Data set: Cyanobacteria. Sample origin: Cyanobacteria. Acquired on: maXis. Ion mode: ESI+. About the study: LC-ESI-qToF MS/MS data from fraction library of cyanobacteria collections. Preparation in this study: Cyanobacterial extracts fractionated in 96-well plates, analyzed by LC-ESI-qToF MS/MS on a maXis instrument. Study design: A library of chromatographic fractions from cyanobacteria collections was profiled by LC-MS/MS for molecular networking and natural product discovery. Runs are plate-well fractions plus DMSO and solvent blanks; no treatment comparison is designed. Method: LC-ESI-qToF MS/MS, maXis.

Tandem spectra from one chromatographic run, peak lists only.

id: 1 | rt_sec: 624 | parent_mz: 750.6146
135.0072   123, 226.9502   137, 242.2818   85, 294.9226   97, 301.7280   102
306.8970   82, 337.2811   84, 341.2176   95, 346.8019   78, 350.1973   84
362.9326   123, 413.2613   169, 430.9190   85, 433.8851   110, 447.9034   106
466.5270   89, 499.9032   85, 592.8300   76, 649.3422   80, 680.7262   85
706.7592   100, 709.3797   999, 709.4993   84, 710.3819   351, 711.3757   436
712.3782   221, 713.3894   108, 716.4578   91
END

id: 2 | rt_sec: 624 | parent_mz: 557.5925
158.9563   53, 175.0976   51, 186.0738   46, 216.9204   48, 226.9489   50
266.2809   45, 275.1174   48, 275.1637   50, 277.0981   51, 284.9172   54
290.3000   51, 294.9431   45, 298.3156   46, 313.0527   50, 321.2567   53
355.1080   999, 356.1113   114, 356.1435   58, 357.1159   54, 441.6585   53
444.1845   612, 445.1879   161, 446.7081   51, 482.2862   56, 532.3826   47
554.3811   61, 554.8619   98, 555.3623   67
END

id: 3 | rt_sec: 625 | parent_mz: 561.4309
355.1110   672, 356.1131   213, 357.1117   58, 358.1138   22, 425.1386   17
444.1865   999, 445.1888   294, 446.1872   129, 447.1856   25, 558.4432   15
559.3765   19, 559.5172   22, 559.5670   10
END

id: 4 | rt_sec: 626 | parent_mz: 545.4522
146.1176   53, 185.8815   47, 206.0491   46, 235.1310   59, 259.9002   54
319.1620   46, 321.8675   44, 337.1611   44, 338.1740   47, 338.8110   48
339.1340   999, 340.1415   431, 340.1970   59, 352.9068   49, 410.9172   51
413.1833   142, 414.1958   111, 427.3119   57, 428.2116   528, 429.2126   229
430.2203   70, 500.7632   58, 502.5000   88, 505.5080   44, 511.3108   55
511.8813   64, 543.2841   80, 543.3978   100
END

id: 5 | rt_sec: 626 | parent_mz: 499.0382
154.9503   48, 155.1981   51, 158.9624   135, 159.9668   56, 182.8929   51
184.8790   66, 226.9504   999, 227.9537   192, 294.9412   85, 318.8613   50
320.8695   75, 362.9237   232, 363.9236   59, 388.8471   64, 409.2225   46
429.3011   49, 430.3036   43, 431.0841   44, 467.8010   57, 471.3456   43
495.3448   73, 495.5703   61, 495.8419   88, 496.3315   78, 496.5709   95
496.8353   44, 497.2957   61, 497.3651   44
END

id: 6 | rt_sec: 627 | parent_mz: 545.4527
135.0028   93, 158.9691   87, 165.0530   91, 184.8790   99, 208.2172   101
241.1221   78, 306.8941   80, 316.3045   89, 329.2028   109, 337.1575   97
339.1360   999, 340.1371   241, 388.8633   105, 413.1871   184, 414.1906   128
428.2091   657, 429.2197   312, 430.2088   140, 431.2247   83, 441.2957   87
475.3332   85, 487.3611   89, 501.1463   89, 503.5137   87, 509.3139   83
519.2329   136, 543.3167   91, 543.3940   182
END

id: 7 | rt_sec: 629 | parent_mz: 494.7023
90.9758   124, 104.9370   83, 119.0830   103, 158.9649   184, 184.8875   86
226.9494   999, 242.2811   119, 270.3097   91, 280.1441   112, 296.2946   95
320.8636   126, 357.1394   86, 362.9239   157, 373.9050   117, 383.1348   100
386.8324   91, 413.2249   91, 413.4313   122, 416.7193   88, 424.9081   117
425.1235   103, 429.9727   93, 461.5501   95, 474.8074   105, 476.5217   98
492.3459   107, 492.5520   226, 492.7257   103
END

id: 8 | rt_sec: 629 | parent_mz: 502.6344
226.9502   999, 227.9561   421, 228.9516   414, 291.9297   264, 296.8738   289
296.9458   245, 319.1534   302, 320.8647   408, 321.8562   314, 362.9284   634
363.9293   245, 366.7821   295, 371.1665   276, 388.8459   352, 406.9064   264
421.2529   276, 430.9305   352, 431.9142   251, 436.9745   264, 439.1514   258
460.1788   352, 462.9834   251, 467.8217   302, 487.3355   258, 499.3555   402
500.2814   251, 500.3705   389, 500.5151   270
END

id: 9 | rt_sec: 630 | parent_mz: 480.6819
135.0507   642, 164.9167   628, 174.9338   642, 195.1168   542, 226.9466   756
228.2271   542, 242.2811   756, 251.1200   599, 256.2610   485, 268.1245   728
284.2987   599, 299.0095   599, 308.0860   671, 312.3339   614, 413.2590   628
417.2829   671, 431.3507   899, 440.2156   528, 441.2977   442, 442.2973   999
443.3023   585, 471.7107   528
END

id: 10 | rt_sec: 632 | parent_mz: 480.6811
140.1461   469, 165.9838   457, 177.0455   650, 200.1970   590, 208.9372   530
228.2313   999, 229.0934   469, 240.2746   494, 242.2746   505, 243.2916   602
256.2595   903, 257.3001   433, 265.9713   481, 298.8989   505, 302.0275   457
311.1108   518, 337.2211   421, 368.0736   494, 371.1700   494, 378.2294   554
441.2948   554, 442.3000   361, 442.3385   457, 450.2207   421, 472.8041   542
478.5287   626
END

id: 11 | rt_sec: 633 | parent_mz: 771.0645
158.9637   228, 216.9191   80, 226.9505   999, 227.9480   101, 228.9647   76
250.0714   80, 261.1039   80, 273.0219   68, 294.9390   164, 362.9244   329
363.9346   73, 413.2002   70, 430.9131   421, 466.5188   80, 498.9044   581
498.9687   148, 499.9018   107, 556.8826   78, 566.8870   477, 567.9031   73
614.6163   68, 634.8768   395, 635.8812   91, 702.8589   176, 703.5086   68
703.8654   93, 768.4324   78, 769.5428   132
END

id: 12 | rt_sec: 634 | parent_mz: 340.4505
78.9506   426, 158.8412   391, 185.0090   313, 190.9100   443, 270.9716   374
301.2070   339, 304.3164   356, 304.7122   348, 321.3109   791, 338.2015   287
338.2803   382, 338.3401   999
END
